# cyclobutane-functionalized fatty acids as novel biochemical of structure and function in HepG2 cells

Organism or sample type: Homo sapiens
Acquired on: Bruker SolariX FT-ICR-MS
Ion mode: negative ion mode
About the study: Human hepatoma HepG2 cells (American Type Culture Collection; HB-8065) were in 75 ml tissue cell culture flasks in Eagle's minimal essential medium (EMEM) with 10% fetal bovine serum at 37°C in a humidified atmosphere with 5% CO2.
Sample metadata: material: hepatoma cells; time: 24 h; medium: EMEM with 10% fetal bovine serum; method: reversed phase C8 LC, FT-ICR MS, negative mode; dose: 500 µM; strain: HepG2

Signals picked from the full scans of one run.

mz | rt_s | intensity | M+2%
487.298 | 209 | 2.7e5 | -
670.073 | 325 | 1.8e5 | -
826.087 | 428 | 1.7e5 | -
827.081 | 563 | 1.6e5 | -
473.269 | 650 | 3.4e5 | -
449.144 | 652 | 2.1e5 | -
449.144 | 690 | 2.4e5 | -
459.196 | 693 | 1.6e5 | -
619.358 | 757 | 8.0e5 | -
731.347 | 757 | 1.6e5 | -
499.164 | 760 | 2.0e5 | -
431.179 | 760 | 1.6e5 | -
701.396 | 826 | 2.3e5 | -
847.483 | 897 | 2.1e5 | -
826.538 | 973 | 1.5e5 | -
831.573 | 974 | 1.7e5 | -
806.571 | 975 | 6.1e5 | -
749.564 | 975 | 3.5e5 | -
829.558 | 976 | 2.6e5 | -
803.543 | 976 | 2.1e5 | -
299.199 | 977 | 7.9e5 | -
830.570 | 977 | 3.0e5 | -
500.271 | 977 | 1.9e5 | -
219.174 | 979 | 3.9e5 | -
299.199 | 982 | 2.3e6 | -
776.526 | 982 | 2.3e5 | -
827.082 | 982 | 1.5e5 | -
802.540 | 983 | 3.5e5 | -
1060.758 | 983 | 2.4e5 | -
599.400 | 988 | 1.8e6 | 12
299.199 | 990 | 3.3e6 | 3
621.381 | 990 | 9.1e5 | 11
639.429 | 991 | 1.7e6 | 12
679.459 | 994 | 1.7e5 | -
339.230 | 997 | 4.9e5 | -
750.567 | 1017 | 1.7e5 | -
957.513 | 1020 | 2.5e5 | -
828.554 | 1037 | 3.8e5 | -
405.218 | 1039 | 1.7e5 | -
807.574 | 1053 | 3.4e5 | -
453.275 | 1056 | 1.6e5 | -
452.272 | 1059 | 4.7e5 | -
491.288 | 1078 | 2.9e5 | -
339.230 | 1079 | 4.3e5 | -
478.287 | 1081 | 4.5e5 | -
301.215 | 1087 | 2.6e5 | -
443.290 | 1101 | 5.5e5 | -
504.196 | 1128 | 2.3e5 | -
826.539 | 1129 | 1.5e5 | -
833.589 | 1139 | 1.6e5 | -
790.541 | 1148 | 2.2e5 | -
303.231 | 1149 | 3.8e5 | -
504.302 | 1156 | 6.1e5 | -
540.322 | 1158 | 5.3e5 | -
541.325 | 1161 | 1.9e5 | -
480.303 | 1164 | 5.8e5 | -
776.526 | 1164 | 1.6e5 | -
832.587 | 1166 | 2.0e5 | -
481.306 | 1166 | 2.0e5 | -
566.337 | 1177 | 1.7e5 | -
255.231 | 1182 | 4.1e5 | -
511.465 | 1187 | 2.4e5 | -
255.231 | 1188 | 9.8e5 | -
804.541 | 1192 | 1.7e5 | -
806.571 | 1193 | 1.0e6 | -
281.247 | 1197 | 5.1e5 | -
281.247 | 1203 | 8.8e5 | -
563.495 | 1204 | 1.5e5 | -
803.543 | 1216 | 7.9e5 | -
829.558 | 1217 | 4.1e5 | -
807.575 | 1227 | 6.3e5 | -
828.554 | 1228 | 7.7e5 | -
802.540 | 1232 | 1.6e6 | -
808.578 | 1242 | 2.2e5 | -
854.568 | 1251 | 2.9e5 | -
307.262 | 1269 | 2.9e5 | -
283.262 | 1275 | 1.1e6 | -
567.526 | 1278 | 2.9e5 | -
283.262 | 1279 | 1.0e6 | -
776.582 | 1285 | 1.7e5 | -
779.545 | 1293 | 3.0e5 | -
775.578 | 1298 | 3.0e5 | -
804.537 | 1298 | 2.1e5 | -
804.575 | 1298 | 1.7e5 | -
806.555 | 1300 | 2.2e5 | -
297.277 | 1303 | 3.9e5 | -
297.278 | 1310 | 2.7e6 | -
298.281 | 1313 | 1.1e6 | -
1083.839 | 1315 | 1.6e5 | -
1054.806 | 1316 | 1.9e5 | -
1059.841 | 1316 | 1.8e5 | -
1030.808 | 1317 | 2.2e5 | -
297.278 | 1318 | 1.1e7 | 2
595.556 | 1319 | 7.9e6 | 9
1056.822 | 1319 | 5.9e5 | -
198.528 | 1319 | 4.4e5 | -
1082.835 | 1319 | 2.0e5 | -
802.540 | 1328 | 6.3e5 | -
831.573 | 1330 | 5.3e5 | -
719.518 | 1331 | 3.7e5 | -
854.568 | 1337 | 2.2e5 | -
268.203 | 1337 | 1.6e5 | -
775.578 | 1345 | 2.1e5 | -
880.582 | 1345 | 1.5e5 | -
830.570 | 1346 | 9.1e5 | -
772.495 | 1348 | 1.5e5 | -
804.556 | 1350 | 2.7e6 | -
779.545 | 1356 | 3.7e5 | -
745.532 | 1356 | 2.1e5 | -
806.556 | 1358 | 2.5e5 | -
778.541 | 1359 | 7.1e5 | -
882.598 | 1361 | 4.4e5 | -
817.482 | 1382 | 2.5e5 | -
956.532 | 1400 | 1.9e5 | -
749.499 | 1400 | 1.6e5 | -
804.536 | 1401 | 1.7e5 | -
774.510 | 1402 | 3.1e5 | -
775.513 | 1405 | 1.5e5 | -
802.540 | 1406 | 1.6e5 | -
883.602 | 1407 | 3.9e5 | -
804.575 | 1407 | 1.8e5 | -
748.496 | 1413 | 2.7e5 | -
806.558 | 1414 | 2.4e5 | -
881.494 | 1417 | 3.7e5 | -
778.541 | 1418 | 7.7e5 | -
857.495 | 1421 | 1.8e6 | 16
883.509 | 1426 | 2.3e6 | 12
779.545 | 1430 | 3.2e5 | -
806.477 | 1430 | 1.9e5 | -
832.492 | 1435 | 2.6e5 | -
721.534 | 1436 | 1.7e5 | -
769.484 | 1437 | 2.6e5 | -
760.474 | 1440 | 3.3e5 | -
850.537 | 1444 | 4.0e5 | -
882.598 | 1445 | 6.8e5 | -
745.485 | 1445 | 2.1e5 | -
871.511 | 1445 | 1.5e5 | -
771.499 | 1447 | 3.3e5 | -
984.561 | 1447 | 2.3e5 | -
943.483 | 1449 | 1.9e5 | -
782.478 | 1452 | 4.1e5 | -
883.509 | 1452 | 2.7e5 | -
710.461 | 1452 | 1.8e5 | -
823.528 | 1453 | 1.7e5 | -
808.493 | 1455 | 3.2e5 | -
857.495 | 1456 | 4.1e5 | -
733.534 | 1456 | 2.3e5 | -
554.470 | 1458 | 2.4e5 | -
733.469 | 1458 | 2.2e5 | -
809.496 | 1458 | 1.8e5 | -
859.511 | 1460 | 2.6e6 | 16
922.584 | 1460 | 6.6e5 | 20
833.497 | 1460 | 4.2e5 | -
909.524 | 1461 | 3.7e6 | 17
303.197 | 1461 | 2.2e5 | -
893.470 | 1461 | 1.9e5 | -
736.475 | 1462 | 1.5e6 | 14
295.196 | 1462 | 3.1e5 | -
732.465 | 1463 | 4.8e5 | -
580.484 | 1463 | 1.9e5 | -
758.480 | 1467 | 3.8e5 | -
867.456 | 1467 | 1.9e5 | -
953.507 | 1468 | 1.6e5 | -
885.525 | 1469 | 1.3e7 | 15
442.786 | 1469 | 1.9e5 | -
295.196 | 1470 | 8.3e5 | -
760.540 | 1470 | 2.9e5 | -
759.483 | 1470 | 2.1e5 | -
1771.986 | 1470 | 3.4e5 | 39
906.590 | 1472 | 3.0e5 | -
832.575 | 1473 | 1.5e5 | -
686.462 | 1474 | 3.6e5 | -
907.593 | 1475 | 2.0e5 | -
858.505 | 1477 | 2.7e5 | -
884.605 | 1479 | 1.5e5 | -
797.514 | 1480 | 4.4e5 | -
744.546 | 1483 | 2.1e5 | -
873.525 | 1484 | 6.4e5 | -
786.488 | 1484 | 3.6e5 | -
563.332 | 1486 | 1.7e5 | -
747.501 | 1487 | 1.6e6 | 16
834.507 | 1487 | 2.8e6 | 17
278.188 | 1487 | 1.8e5 | -
799.529 | 1488 | 3.2e5 | -
1012.593 | 1489 | 2.9e5 | -
773.515 | 1489 | 1.5e5 | -
908.605 | 1490 | 2.0e5 | -
1038.605 | 1490 | 1.5e5 | -
919.484 | 1491 | 5.1e5 | 33
750.490 | 1491 | 2.0e5 | -
807.576 | 1491 | 1.5e5 | -
762.490 | 1493 | 2.5e6 | 11
899.540 | 1493 | 1.6e5 | -
254.179 | 1493 | 1.5e5 | -
911.539 | 1496 | 2.0e6 | -
921.500 | 1496 | 2.5e5 | 41
788.504 | 1496 | 2.5e6 | 15
808.469 | 1496 | 1.8e5 | -
884.604 | 1496 | 1.6e5 | -
262.851 | 1497 | 1.6e5 | -
885.525 | 1500 | 2.3e6 | -
1678.012 | 1500 | 1.7e5 | -
895.485 | 1501 | 5.3e5 | 29
758.480 | 1501 | 4.2e5 | -
784.494 | 1502 | 4.4e5 | -
295.868 | 1503 | 8.3e5 | -
887.540 | 1504 | 1.5e7 | 15
443.794 | 1504 | 2.1e5 | -
955.524 | 1504 | 1.6e5 | -
806.558 | 1504 | 1.5e5 | -
582.500 | 1505 | 1.9e6 | 10
295.868 | 1505 | 9.0e5 | -
1776.015 | 1505 | 2.7e5 | 67
1699.010 | 1505 | 1.8e5 | -
807.575 | 1505 | 1.7e5 | -
888.494 | 1505 | 1.5e5 | -
861.526 | 1507 | 2.1e6 | 13
713.480 | 1507 | 2.9e5 | -
1627.001 | 1509 | 1.9e5 | -
861.549 | 1509 | 1.5e5 | -
950.613 | 1510 | 3.3e5 | -
599.490 | 1510 | 2.1e5 | -
810.508 | 1511 | 2.9e6 | 15
270.187 | 1512 | 1.6e5 | -
246.178 | 1513 | 5.5e5 | -
875.541 | 1513 | 5.0e5 | -
1549.965 | 1513 | 1.7e5 | -
901.555 | 1514 | 2.8e5 | -
734.481 | 1514 | 1.6e5 | -
686.462 | 1514 | 1.6e5 | -
863.542 | 1515 | 6.2e5 | 17
738.491 | 1516 | 1.1e7 | 11
369.262 | 1516 | 1.8e5 | -
246.178 | 1517 | 6.9e5 | -
1477.952 | 1517 | 3.1e5 | -
712.477 | 1518 | 6.1e5 | -
760.495 | 1519 | 1.7e6 | -
254.851 | 1519 | 7.0e5 | -
1503.963 | 1519 | 4.7e5 | 47
825.544 | 1519 | 3.3e5 | -
1467.025 | 1520 | 2.0e5 | -
584.516 | 1520 | 1.8e5 | -
764.505 | 1521 | 1.3e7 | 12
1529.983 | 1521 | 7.3e5 | 46
747.566 | 1521 | 2.0e5 | -
382.270 | 1521 | 1.9e5 | -
581.516 | 1521 | 1.6e5 | -
254.851 | 1522 | 7.6e5 | -
1525.971 | 1522 | 2.6e5 | -
773.514 | 1522 | 1.9e5 | -
760.478 | 1522 | 1.6e5 | -
746.496 | 1522 | 1.8e5 | -
832.490 | 1522 | 1.8e5 | -
764.458 | 1522 | 1.6e5 | -
934.620 | 1523 | 2.0e5 | -
761.499 | 1525 | 7.5e5 | -
828.544 | 1525 | 2.1e5 | -
947.513 | 1526 | 5.4e5 | 50
724.314 | 1526 | 3.9e5 | -
1066.635 | 1527 | 9.3e5 | 23
750.512 | 1527 | 1.5e5 | -
1040.621 | 1528 | 6.1e5 | 24
637.492 | 1529 | 1.8e5 | -
1269.699 | 1529 | 1.6e5 | -
715.473 | 1529 | 1.6e5 | -
688.478 | 1530 | 2.4e6 | 11
837.526 | 1530 | 6.3e5 | -
1453.952 | 1530 | 1.6e5 | -
824.523 | 1530 | 1.5e5 | -
853.556 | 1530 | 2.6e5 | -
786.510 | 1531 | 1.4e6 | -
836.523 | 1532 | 1.3e6 | -
1479.965 | 1532 | 1.7e5 | -
714.492 | 1534 | 7.8e6 | 11
787.513 | 1534 | 6.7e5 | -
827.542 | 1534 | 6.3e5 | -
688.463 | 1534 | 1.5e5 | -
923.515 | 1535 | 2.9e5 | -
238.178 | 1536 | 4.7e5 | -
726.492 | 1536 | 3.6e5 | -
826.539 | 1537 | 1.2e6 | -
715.480 | 1537 | 3.1e5 | -
1277.759 | 1537 | 2.7e5 | 56
714.458 | 1537 | 1.5e5 | -
246.850 | 1538 | 4.0e5 | -
1629.017 | 1538 | 2.0e5 | -
913.555 | 1539 | 5.5e6 | 15
1455.972 | 1539 | 3.5e5 | 45
304.541 | 1539 | 3.2e5 | -
1529.985 | 1539 | 1.9e5 | -
271.524 | 1539 | 1.9e5 | -
1429.956 | 1539 | 1.9e5 | -
814.518 | 1539 | 3.2e6 | 17
1251.744 | 1539 | 2.3e5 | -
752.506 | 1540 | 8.0e5 | -
1024.627 | 1540 | 4.2e5 | -
740.466 | 1540 | 1.7e5 | -
1026.220 | 1540 | 1.5e5 | -
1481.980 | 1542 | 2.2e5 | -
740.472 | 1542 | 1.7e5 | -
1655.030 | 1542 | 1.6e5 | -
1553.991 | 1542 | 1.6e5 | -
370.270 | 1542 | 1.5e5 | -
246.850 | 1543 | 5.5e5 | -
812.524 | 1544 | 2.5e6 | 15
854.569 | 1545 | 8.2e5 | -
807.575 | 1545 | 1.6e5 | -
779.523 | 1545 | 1.5e5 | -
1054.635 | 1546 | 3.0e5 | -
749.554 | 1547 | 4.5e5 | -
722.497 | 1547 | 3.5e5 | -
824.479 | 1547 | 1.8e5 | -
1631.029 | 1547 | 1.8e5 | 76
1509.000 | 1547 | 1.6e5 | -
889.556 | 1548 | 7.5e6 | 17
296.540 | 1548 | 4.5e5 | -
957.540 | 1548 | 1.7e5 | -
1681.042 | 1549 | 1.9e5 | -
611.533 | 1549 | 1.8e5 | -
748.511 | 1550 | 5.0e5 | -
664.510 | 1550 | 1.5e5 | -
748.552 | 1551 | 1.5e6 | -
610.530 | 1552 | 4.2e5 | -
864.529 | 1553 | 3.3e5 | -
747.522 | 1553 | 1.5e5 | -
978.643 | 1554 | 7.4e5 | 23
838.538 | 1554 | 6.5e5 | -
663.507 | 1554 | 3.1e5 | -
747.531 | 1554 | 2.6e5 | -
637.493 | 1555 | 3.1e5 | -
1004.657 | 1555 | 2.9e5 | -
800.525 | 1556 | 5.9e5 | -
747.548 | 1556 | 3.4e6 | -
249.198 | 1556 | 2.1e5 | -
775.514 | 1557 | 5.5e5 | -
818.571 | 1557 | 1.5e5 | -
801.528 | 1560 | 3.0e5 | -
788.512 | 1560 | 1.5e5 | -
703.496 | 1561 | 2.6e5 | -
858.503 | 1561 | 2.6e5 | -
816.534 | 1562 | 4.0e5 | -
640.511 | 1562 | 3.5e5 | -
1582.003 | 1562 | 1.9e5 | 66
1444.028 | 1562 | 1.8e5 | -
748.451 | 1562 | 1.7e5 | -
613.493 | 1562 | 1.6e5 | -
790.520 | 1563 | 8.6e6 | 13
639.508 | 1563 | 5.2e5 | -
1068.651 | 1563 | 5.1e5 | -
263.523 | 1563 | 5.0e5 | -
1531.998 | 1563 | 3.6e5 | -
702.493 | 1563 | 3.2e5 | -
1494.033 | 1563 | 2.1e5 | -
728.507 | 1564 | 7.3e5 | 17
1558.005 | 1564 | 4.6e5 | 56
774.466 | 1564 | 2.7e5 | 43
1604.006 | 1564 | 1.9e5 | -
738.491 | 1565 | 5.3e5 | -
858.602 | 1565 | 1.5e5 | -
255.523 | 1565 | 8.0e5 | -
752.344 | 1565 | 6.8e5 | -
609.546 | 1565 | 3.1e5 | -
962.649 | 1565 | 2.6e5 | -
766.472 | 1565 | 1.7e5 | -
740.471 | 1565 | 1.6e5 | -
1581.007 | 1565 | 1.5e5 | -
774.510 | 1567 | 1.2e6 | -
852.553 | 1567 | 4.3e5 | -
1471.046 | 1567 | 1.9e5 | -
1526.045 | 1568 | 1.8e5 | -
1496.997 | 1569 | 2.0e5 | -
980.659 | 1570 | 1.7e5 | -
1549.027 | 1570 | 1.6e5 | -
1469.040 | 1572 | 3.8e5 | -
1580.003 | 1572 | 1.6e5 | -
865.532 | 1573 | 1.9e5 | -
255.857 | 1574 | 5.0e5 | -
1018.671 | 1574 | 1.8e5 | -
725.497 | 1574 | 3.5e5 | 24
714.473 | 1574 | 1.7e5 | -
715.496 | 1575 | 9.7e5 | -
723.481 | 1575 | 2.5e5 | -
1552.053 | 1575 | 2.1e5 | -
1553.998 | 1575 | 1.8e5 | -
1524.028 | 1575 | 1.7e5 | -
1050.695 | 1576 | 1.5e5 | -
1279.776 | 1576 | 1.5e5 | -
1534.014 | 1577 | 1.5e6 | 53
834.505 | 1577 | 4.5e5 | -
699.482 | 1577 | 2.5e5 | -
383.265 | 1577 | 2.3e5 | -
153.316 | 1577 | 1.6e5 | -
766.521 | 1578 | 2.6e7 | 13
255.523 | 1578 | 1.6e6 | -
383.278 | 1578 | 3.7e5 | -
1495.993 | 1578 | 2.1e5 | -
1522.013 | 1578 | 1.8e5 | -
1455.965 | 1578 | 1.6e5 | -
714.492 | 1579 | 2.2e6 | -
1481.982 | 1579 | 4.6e5 | -
